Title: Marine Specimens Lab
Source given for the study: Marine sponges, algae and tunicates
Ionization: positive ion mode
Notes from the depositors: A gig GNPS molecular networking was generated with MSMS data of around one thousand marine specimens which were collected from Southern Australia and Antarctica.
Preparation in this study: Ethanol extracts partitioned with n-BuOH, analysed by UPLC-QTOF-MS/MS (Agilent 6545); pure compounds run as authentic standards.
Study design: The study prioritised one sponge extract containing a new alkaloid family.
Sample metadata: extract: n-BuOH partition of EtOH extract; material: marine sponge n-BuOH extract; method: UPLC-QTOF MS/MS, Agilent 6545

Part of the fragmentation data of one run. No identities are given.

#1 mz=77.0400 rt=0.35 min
63.9905:100
50.0095:89
62.9823:70
51.0182:43
60.9954:27
52.0224:20
52.0100:15
74.0063:10
60.9808:6
62.0084:6

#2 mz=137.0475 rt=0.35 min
55.0227:100
60.9440:41
58.9465:33
65.0086:22
60.9806:22
67.0211:18
82.0303:13
65.0314:12
92.0129:10
52.0239:10

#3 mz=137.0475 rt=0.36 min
55.0227:100
58.9467:36
65.0063:35
60.9804:22
60.9434:13
53.0339:10
82.0290:9
51.0172:9
65.0303:9
93.0468:8

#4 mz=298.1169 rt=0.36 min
166.0527:100
149.0277:30
55.0114:11
167.0544:9
57.0271:8
135.0142:6
110.0231:6
57.0387:5
150.0352:3
85.0187:3

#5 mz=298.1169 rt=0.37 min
166.0525:100
149.0262:26
135.0127:12
57.0272:11
167.0539:8
110.0210:6
55.0109:5
57.0353:5
85.0192:5
71.0042:5

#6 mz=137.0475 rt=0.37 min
55.0228:100
60.9801:29
58.9466:28
67.0199:24
82.0306:23
65.0082:19
110.0203:17
92.0122:13
65.0315:12
51.0196:11

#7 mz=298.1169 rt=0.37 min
166.0520:100
149.0278:24
57.0275:16
167.0548:9
55.0119:8
135.0130:6
71.0045:4
56.0135:3
69.0251:2
110.0403:2

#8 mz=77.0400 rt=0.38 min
50.0038:100
51.0111:53
60.9973:29
52.0135:24
62.9798:21
53.0021:13
63.9869:11
62.0005:4
50.4736:3

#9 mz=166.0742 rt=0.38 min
80.9994:100
135.0147:70
134.0050:63
106.0138:60
107.0231:57
57.0389:40
53.0086:40
79.0205:38
106.0239:36
56.0069:36

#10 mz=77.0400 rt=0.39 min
50.0083:100
62.0072:57
62.9817:42
51.0167:41
63.9923:34

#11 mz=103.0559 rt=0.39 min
51.0178:100
50.0096:17
77.0304:11
52.0221:3

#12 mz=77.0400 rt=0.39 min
51.0167:100
50.0102:69
63.9929:55
53.0340:45
62.9842:19
62.0056:14
72.9986:13
75.0091:13
63.9344:12
64.5571:2

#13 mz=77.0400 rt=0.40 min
63.9324:100
50.0044:88
51.0122:18
52.0154:13
63.9872:6
62.9817:5
64.9870:3

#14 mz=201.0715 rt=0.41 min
139.0153:100
141.0320:75
67.0332:33
99.0004:32
57.0276:26
55.0476:19
100.0099:19
87.0027:17
142.0372:17
123.0748:17

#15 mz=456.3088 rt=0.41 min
72.0725:100
171.0909:44
324.1407:20
385.1830:18
58.0583:16
84.0714:16
155.0995:10
112.0980:9
182.1422:8
172.0934:8

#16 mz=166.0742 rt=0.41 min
134.0060:100
90.8939:93
81.0331:88
136.0590:86
107.0221:80
80.0166:67
57.0411:62
92.0377:56
79.0106:48
107.0600:44

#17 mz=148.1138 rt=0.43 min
106.0525:100
77.0278:71
133.0753:53
132.0681:51
79.0425:42
107.0616:38
78.0332:38
105.0448:36
117.0445:30
65.0268:26

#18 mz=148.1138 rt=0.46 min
105.0425:100
65.0262:95
133.0748:92
77.0267:83
132.0674:65
78.0348:58
108.0292:56
107.0591:53
118.0527:50
117.0427:47

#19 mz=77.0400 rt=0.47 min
63.9853:100
62.9782:52
53.0272:36
50.0043:33
51.0113:26
52.0061:10
60.9952:9
64.9875:7
73.9995:7
72.0287:3

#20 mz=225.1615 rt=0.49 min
125.0931:100
55.0430:87
82.0521:74
111.0786:71
112.0858:65
99.0779:45
110.0812:41
98.0688:37
54.0222:29
136.0979:26

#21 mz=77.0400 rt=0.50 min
63.9859:100
62.9778:52
53.0275:19
50.0047:18
51.0121:17
63.0124:11
50.9586:10
60.9984:10
52.0065:7
62.0110:6

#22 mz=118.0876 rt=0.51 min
58.0530:100
51.0118:44
77.0262:30
65.0263:23
67.0167:13
91.0402:11
52.0063:11
78.0207:9
55.9250:7
92.0414:6

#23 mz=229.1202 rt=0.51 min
109.0637:100
96.0314:65
56.0383:59
114.0416:39
68.0385:37
110.0672:13
74.0099:12
71.0396:11
111.0771:10
97.0189:10

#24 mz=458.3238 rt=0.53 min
72.0692:100
324.1663:29
84.0688:10
220.1185:8
81.0195:8
112.0974:8
212.1135:7
95.0368:7
306.1537:6
98.0845:6

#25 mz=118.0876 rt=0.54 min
58.0546:100
65.0288:13
51.0124:11
59.0626:11
55.9236:11
72.9253:9
67.0172:7
78.0213:6
91.0409:5
50.0047:4

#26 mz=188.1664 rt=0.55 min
55.0446:100
59.0387:24
60.0712:20
58.0540:8
57.0231:5
56.0488:5
83.0405:4
53.0286:4
59.0641:3
63.0115:3

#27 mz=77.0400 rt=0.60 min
51.0223:100
50.0141:89
74.0130:18
77.0389:13
52.0252:9
75.0207:4
61.0057:2
62.9907:2

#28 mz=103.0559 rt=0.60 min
51.0212:100
77.0367:27
50.0129:10
52.0248:5
51.0495:3

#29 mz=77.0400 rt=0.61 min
51.0241:100
50.0167:62
53.0386:13
63.9980:7
52.0295:5
75.0219:5
77.0392:4
63.0248:3
63.9450:3

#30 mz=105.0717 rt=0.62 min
51.0217:100
77.0373:19
50.0143:12
52.0245:4
78.0393:2

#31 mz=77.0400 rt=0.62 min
51.0220:100
50.0132:63
52.0285:12
62.9869:9
53.0364:9
61.0059:7
51.0432:5
74.0128:4
64.0010:4
77.0382:3

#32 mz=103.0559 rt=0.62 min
51.0218:100
77.0376:23
50.0138:11
52.0251:3

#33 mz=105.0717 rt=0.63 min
51.0214:100
77.0368:21
50.0137:16
52.0250:6
78.0387:4
53.0362:3

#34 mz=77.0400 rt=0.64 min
51.0209:100
50.0132:55
63.9972:17
74.0106:8
53.0354:4
62.0128:3
61.0081:3
63.0241:3

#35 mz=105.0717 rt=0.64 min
51.0170:100
77.0318:15
50.0093:13
52.0185:5
53.0251:3

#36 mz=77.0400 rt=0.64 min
51.0168:100
50.0091:41
63.9916:12
74.0053:7
62.9829:5
53.0315:4
75.0192:3
52.0180:3
62.0144:3

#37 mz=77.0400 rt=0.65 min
51.0187:100
50.0111:79
53.0361:13
62.9835:8
63.9942:7
74.0104:5
52.0223:5
75.0138:2
52.0132:2

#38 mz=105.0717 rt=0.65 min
51.0152:100
77.0287:21
52.0187:11
50.0071:9
78.0329:4
79.0447:2
53.0288:2

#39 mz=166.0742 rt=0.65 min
80.9991:100
134.0100:97
79.0191:68
79.0064:64
108.0090:63
107.0259:60
80.0157:43
54.0239:40
54.9960:37
53.0049:34

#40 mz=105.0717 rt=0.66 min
51.0146:100
77.0297:20
52.0184:11
50.0065:6
78.0348:4
54.0330:2
72.9989:2

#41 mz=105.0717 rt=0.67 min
51.0150:100
77.0304:31
50.0073:14
52.0170:13
78.0311:6
75.0128:2
53.0247:2

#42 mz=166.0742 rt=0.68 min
134.0099:100
55.0217:81
53.9881:53
80.9996:51
56.0055:51
106.9999:51
53.0050:45
80.0152:42
81.0355:41
79.0199:40

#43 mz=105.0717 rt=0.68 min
51.0144:100
52.0168:17
77.0290:16
50.0067:15
89.0281:8
78.0319:7
79.0330:2

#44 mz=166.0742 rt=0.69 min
134.0157:100
79.0215:78
81.0020:72
92.0196:56
107.0272:54
106.0225:54
55.0504:35
79.0092:34
90.8986:32
108.0133:29

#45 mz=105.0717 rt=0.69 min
51.0180:100
77.0335:22
50.0100:11
52.0210:3
65.0308:3
63.0165:2
78.0366:2
53.9901:2

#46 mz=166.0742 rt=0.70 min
134.0117:100
107.0260:49
57.0355:49
92.0155:48
67.0200:47
80.9988:37
108.0317:36
56.0034:29
135.0177:28
69.0006:27

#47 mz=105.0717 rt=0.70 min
51.0199:100
50.0118:21
77.0342:20
53.0285:8
52.0240:8
65.0355:4
89.0316:2

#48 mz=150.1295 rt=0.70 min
80.0465:100
53.0343:20
81.0458:14
65.0357:11
72.9330:9
55.0523:9
53.0118:7
121.0102:5
93.0551:5
123.1035:4

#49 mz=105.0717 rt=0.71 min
51.0184:100
50.0103:24
77.0346:21
52.0211:5
74.0096:4
75.0155:3
79.0507:2
50.0542:2

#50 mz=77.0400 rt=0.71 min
51.0179:100
50.0107:63
53.0332:56
63.9923:55
62.9854:32
61.0061:12
52.0232:8
51.9353:2
73.0008:2

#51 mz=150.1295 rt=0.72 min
80.0475:100
53.0362:83
78.0296:21
81.0127:16
54.0081:16
111.0905:15
56.0533:14
55.9293:12
79.0437:11
74.9257:8

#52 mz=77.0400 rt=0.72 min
51.0206:100
53.0361:65
63.9948:50
50.0127:46
62.9873:28
61.0087:8
54.0305:8
62.0163:7
74.0099:5
52.0158:4

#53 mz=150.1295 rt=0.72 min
80.0429:100
53.0345:38
93.0243:15
83.0520:13
55.9314:12
81.0474:11
109.0728:9
61.0085:9
74.9267:6
54.0378:6

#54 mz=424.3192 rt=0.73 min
72.0754:100
141.0966:17
112.1064:13
98.0770:13
91.0498:10
353.2402:10
111.0858:9
107.0414:8
73.0790:7
75.0849:7

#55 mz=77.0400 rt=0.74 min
51.0219:100
63.9963:86
53.0366:64
50.0133:54
62.9896:33
61.0082:15
52.0258:7
74.0152:6
56.9646:5
63.9441:5

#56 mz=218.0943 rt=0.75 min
133.0136:100
146.0207:56
107.0130:55
77.0048:31
120.0437:22
130.0287:20
91.0180:19
119.0117:18
131.0114:17
103.0207:15

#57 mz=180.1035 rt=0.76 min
121.0508:100
106.0276:87
120.0440:83
122.0537:21
79.0210:18
77.0048:18
93.0204:12
96.0096:11
107.0314:11
54.9973:10

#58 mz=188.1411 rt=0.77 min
55.0250:100
59.0185:35
56.0200:13
83.0149:7
60.0219:6
53.0081:5
58.0078:5
79.0178:5
102.0296:3
61.0272:3

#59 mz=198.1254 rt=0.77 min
100.0398:100
56.0196:34
55.0240:33
82.0311:22
152.0419:8
100.0010:8
83.0359:7
57.0036:7
72.0151:5
101.0411:4

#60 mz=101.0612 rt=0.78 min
55.0237:100
57.0011:91
50.9935:81
77.0061:48
49.9859:44
61.9846:25
56.9041:24
74.8865:23
54.0021:19

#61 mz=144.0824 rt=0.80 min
115.0510:100
91.0510:66
90.0426:63
77.0361:37
89.0355:34
117.0561:30
102.0433:22
128.0531:20
65.0347:20
127.0497:18

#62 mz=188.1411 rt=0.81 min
55.0515:100
56.0483:13
59.0466:11
60.0526:10
147.0903:6
101.0563:5
175.0299:5
127.8609:5
102.0573:4
57.0652:4

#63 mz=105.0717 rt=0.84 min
51.0191:100
77.0343:34
50.0113:20
52.0244:7
64.0264:6
65.9884:4
74.9150:4
89.0357:3
75.0194:3
63.9378:2

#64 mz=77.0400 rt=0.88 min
51.0222:100
50.0142:93
63.9973:27
62.9899:19
64.9998:6
53.0376:5
77.0375:5
52.0313:4
63.0247:3

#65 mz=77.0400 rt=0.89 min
50.0144:100
51.0224:82
53.0386:16
62.9887:16
52.0188:16
74.0129:16
63.9963:6
62.0128:6
77.0370:2

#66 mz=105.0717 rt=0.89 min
51.0227:100
77.0381:43
52.0252:11
50.0146:9
75.0206:5
53.0390:4
65.0354:4
78.0422:4
62.0150:3
103.0510:3

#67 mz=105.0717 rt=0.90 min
51.0224:100
77.0379:22
50.0145:11
53.0376:4
65.0378:4
52.0265:3

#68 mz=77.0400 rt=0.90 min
51.0221:100
50.0148:43
62.9882:14
53.0396:10
61.0108:9
63.9976:7
52.0274:7
75.0149:3
73.0060:3

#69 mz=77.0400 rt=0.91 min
51.0220:100
50.0154:38
63.9979:36
62.9885:19
52.0249:6
77.0372:6
53.0381:4
61.0094:4

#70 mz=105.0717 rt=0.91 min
51.0223:100
77.0381:64
50.0144:21
52.0260:10
53.0376:8
63.0239:7
89.0376:4
66.0460:4
103.0513:2
74.0118:2

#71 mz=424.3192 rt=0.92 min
72.0739:100
153.0936:82
353.2366:68
98.0775:31
227.1300:24
112.1027:22
84.0741:21
179.1088:19
141.0941:19
171.1046:17

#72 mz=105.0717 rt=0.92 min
51.0167:100
77.0314:29
50.0090:16
52.0197:8
78.0355:4
74.0066:4
103.0440:3

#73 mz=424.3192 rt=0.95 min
72.0710:100
84.0714:23
353.2338:21
153.0890:18
112.1008:12
227.1287:10
179.1055:8
141.0911:8
171.0990:8
55.0454:6

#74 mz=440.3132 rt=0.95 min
72.0709:100
138.0789:20
58.0559:13
141.0898:13
129.0572:10
113.0595:10
306.1588:9
352.2077:9
112.1002:9
154.0740:8

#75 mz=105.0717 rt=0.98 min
51.0202:100
77.0353:41
50.0137:16
52.0235:14
63.0204:4
65.0331:3
92.0522:3
78.0367:3

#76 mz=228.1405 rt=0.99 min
105.0658:100
79.0507:80
77.0341:60
103.0512:36
104.0538:10
80.0560:10
106.0715:9
51.0188:8
155.0653:8
78.0395:5

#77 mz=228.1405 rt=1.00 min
105.0715:100
79.0571:65
77.0404:40
103.0572:25
106.0737:22
104.0577:15
108.0440:10
80.0557:9
159.0727:5
58.0649:5

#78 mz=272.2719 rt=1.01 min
72.0773:100
57.0662:81
58.0605:17
127.1070:16
58.0700:11
73.0800:7
84.0747:6
112.1101:5
109.0946:4
53.0338:4

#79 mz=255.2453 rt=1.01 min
72.0783:100
57.0675:46
127.1078:17
58.0615:16
84.0788:14
58.0691:10
73.0793:8
184.1656:8
115.0280:6
55.0543:5

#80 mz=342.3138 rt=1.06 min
72.0785:100
271.2321:17
55.0511:17
253.2239:15
95.0816:13
81.0654:13
58.0619:13
67.0530:11
112.1098:10
73.0799:9

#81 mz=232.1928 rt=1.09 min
71.0430:100
60.0759:39
55.0144:24
53.0338:20
68.0425:16
100.0385:12
58.0601:12
57.0629:9
153.0602:9
106.0711:8

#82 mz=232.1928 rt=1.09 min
71.0467:100
60.0769:17
55.0153:11
57.0677:10
58.0622:8
136.8737:6
189.0716:6
79.0522:5
91.0516:5
110.0543:4

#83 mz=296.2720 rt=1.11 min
72.0732:100
67.0463:29
84.0719:24
81.0627:19
55.0474:16
58.0568:14
83.0411:11
73.0761:11
107.0758:10
105.0611:9

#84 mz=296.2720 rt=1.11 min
72.0756:100
67.0503:20
81.0655:15
84.0762:13
98.0535:8
58.0610:6
112.1039:6
55.0505:6
55.0121:5
225.1879:5

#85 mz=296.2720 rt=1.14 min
72.0784:100
67.0518:29
81.0662:27
139.0936:15
98.0561:12
58.0621:10
55.0524:10
69.0672:9
84.0786:9
73.0802:7

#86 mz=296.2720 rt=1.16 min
72.0759:100
67.0490:23
81.0640:19
69.0637:15
84.0744:13
69.0294:8
82.0344:7
109.0958:6
55.0132:6
73.0795:6

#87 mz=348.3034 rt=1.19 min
72.0767:100
91.0484:24
84.0746:16
119.0822:14
105.0638:13
98.0542:10
67.0503:10
81.0644:9
133.0943:7
79.0480:6

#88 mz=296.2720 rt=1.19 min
72.0756:100
67.0495:34
73.0781:23
125.0752:19
84.0740:13
105.0613:13
82.0663:12
81.0663:11
69.0658:10
109.0942:10

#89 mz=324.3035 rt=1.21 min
72.0763:100
67.0503:57
95.0821:32
81.0662:24
55.0509:17
84.0771:11
151.1424:9
98.0542:9
73.0786:8
69.0663:8

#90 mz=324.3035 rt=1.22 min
72.0774:100
67.0517:24
81.0651:22
95.0793:15
112.1055:10
73.0816:8
98.0570:7
236.1927:7
84.0753:7
69.0670:6

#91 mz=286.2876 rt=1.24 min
72.0997:100
71.1044:30
57.0886:19
55.0707:8
198.2146:8
84.1014:6
58.0825:5
81.0910:5
141.1520:4
199.2146:4

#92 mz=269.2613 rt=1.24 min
72.0999:100
57.0881:24
71.1051:18
84.1015:14
58.0824:10
55.0719:7
58.0903:7
81.0887:7
123.1362:5
83.1069:4

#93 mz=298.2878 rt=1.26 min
72.0776:100
69.0663:29
97.0608:14
84.0774:14
107.0818:13
210.1773:8
112.0715:8
105.0647:8
93.0654:8
58.0599:7

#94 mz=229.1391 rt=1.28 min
185.0937:100
102.0242:27
186.0980:20
71.0379:18
171.0791:16
73.9947:7
53.0276:6
57.0594:6
155.0512:5
158.0697:5

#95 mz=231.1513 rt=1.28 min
185.0930:100
186.0977:18
171.0797:12
169.0611:6
145.0630:5
156.0527:4
187.0988:4
158.0691:4
146.0691:4
117.0417:3

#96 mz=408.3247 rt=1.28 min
141.0907:100
72.0704:66
98.0723:26
319.2210:15
84.0678:13
142.0925:11
112.0979:11
58.0553:11
337.2360:10
171.0996:8

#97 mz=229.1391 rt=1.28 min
185.0935:100
102.0255:24
71.0375:22
186.0975:22
171.0807:7
155.0512:7
73.9950:6
158.0673:5
104.0208:5
157.0576:5

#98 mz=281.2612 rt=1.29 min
72.0712:100
98.0505:24
69.0614:24
55.0464:23
67.0451:13
84.0714:9
135.1051:6
79.0428:6
210.1754:5
99.0536:4

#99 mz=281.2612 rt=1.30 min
72.0748:100
69.0635:27
98.0538:16
55.0490:13
84.0760:10
58.0592:10
83.0778:5
182.1476:3
112.1037:3
67.0493:3

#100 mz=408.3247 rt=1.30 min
72.0773:100
141.0982:63
98.0796:28
84.0760:17
171.1093:17
142.1005:16
112.1068:11
337.2441:8
319.2302:6
112.0946:6

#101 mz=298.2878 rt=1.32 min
72.0729:100
69.0618:32
55.0477:22
83.0776:21
98.0513:13
99.0571:9
210.1740:9
57.0627:8
112.1012:8
73.0752:7

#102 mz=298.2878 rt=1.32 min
72.0766:100
69.0662:35
55.0501:13
58.0607:11
83.0805:10
98.0562:9
70.0682:7
84.0741:6
57.0668:5
210.1788:5

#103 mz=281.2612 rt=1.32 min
72.0763:100
69.0657:31
83.0796:20
73.0795:11
210.1775:10
70.0597:10
55.0494:9
98.0542:8
58.0636:6
106.0597:6

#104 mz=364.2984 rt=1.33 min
72.0764:100
98.0799:33
275.2091:17
99.0862:17
58.0615:9
123.0866:9
70.0605:9
112.1067:8
166.1028:7
138.1058:7

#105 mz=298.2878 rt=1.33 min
72.0386:100
69.0275:62
54.9786:44
83.0425:16
55.0159:15
84.0355:11
84.0428:11
73.0405:11
57.0307:10
97.0178:9

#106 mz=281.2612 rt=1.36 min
72.0383:100
54.9783:41
69.0276:34
55.0145:22
153.0751:20
109.0533:8
67.9783:8
84.0386:7
79.0082:6
210.1297:6

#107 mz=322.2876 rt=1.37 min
72.0380:100
125.0346:27
81.0249:18
67.0115:12
84.0343:12
79.0098:10
93.0240:9
107.0375:9
67.9830:6
55.0140:6

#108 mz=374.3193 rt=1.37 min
72.0376:100
67.0121:15
81.0250:13
84.0353:12
139.0483:12
73.0401:9
131.0344:9
70.0247:8
91.0075:8
145.0521:7

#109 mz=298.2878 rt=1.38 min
72.0374:100
69.0272:23
54.9781:21
81.0248:15
57.0295:14
84.0342:13
55.0139:12
58.0256:11
153.0764:11
210.1301:8

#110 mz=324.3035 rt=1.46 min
72.0381:100
95.0394:30
67.0128:24
84.0367:13
112.0645:13
55.0149:11
91.0067:8
58.0261:7
91.0170:6
124.0592:6

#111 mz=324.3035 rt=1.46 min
72.0365:100
95.0378:24
58.0232:15
119.0324:11
161.0782:10
67.0103:10
81.0239:9
93.0209:8
96.0415:7
55.0139:6

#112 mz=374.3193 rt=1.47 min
72.0373:100
117.0192:14
79.0093:14
105.0205:11
69.0273:9
139.0462:9
91.0066:9
84.0334:9
67.0128:7
112.0606:7

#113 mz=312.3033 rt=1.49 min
72.0370:100
98.0119:30
55.0145:21
83.0391:15
69.0269:13
81.0238:12
93.0220:9
224.1447:8
58.0235:8
70.0228:6

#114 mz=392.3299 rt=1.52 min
72.0371:100
321.2017:20
98.0364:19
84.0337:14
58.0240:13
171.0624:12
112.0272:10
112.0629:8
67.0113:8
303.1903:6

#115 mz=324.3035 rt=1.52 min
72.0373:100
55.0143:24
84.0356:20
67.0116:18
81.0248:16
95.0381:15
73.0403:7
69.0271:7
58.0234:7
91.0080:7

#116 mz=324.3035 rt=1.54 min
72.0377:100
125.0349:46
69.0278:23
67.9827:22
95.0390:20
55.0140:17
67.0100:13
236.1437:10
81.0248:9
84.0375:8

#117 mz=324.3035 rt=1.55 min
72.0762:100
125.0787:44
69.0660:31
95.0804:20
236.1937:15
81.0639:14
67.0491:14
84.0748:11
55.0514:10
58.0609:9

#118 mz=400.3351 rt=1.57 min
72.0373:100
138.0392:19
79.0098:12
80.9894:12
55.0135:10
117.0197:9
110.0102:8
91.0068:7
125.0351:7
93.0225:7
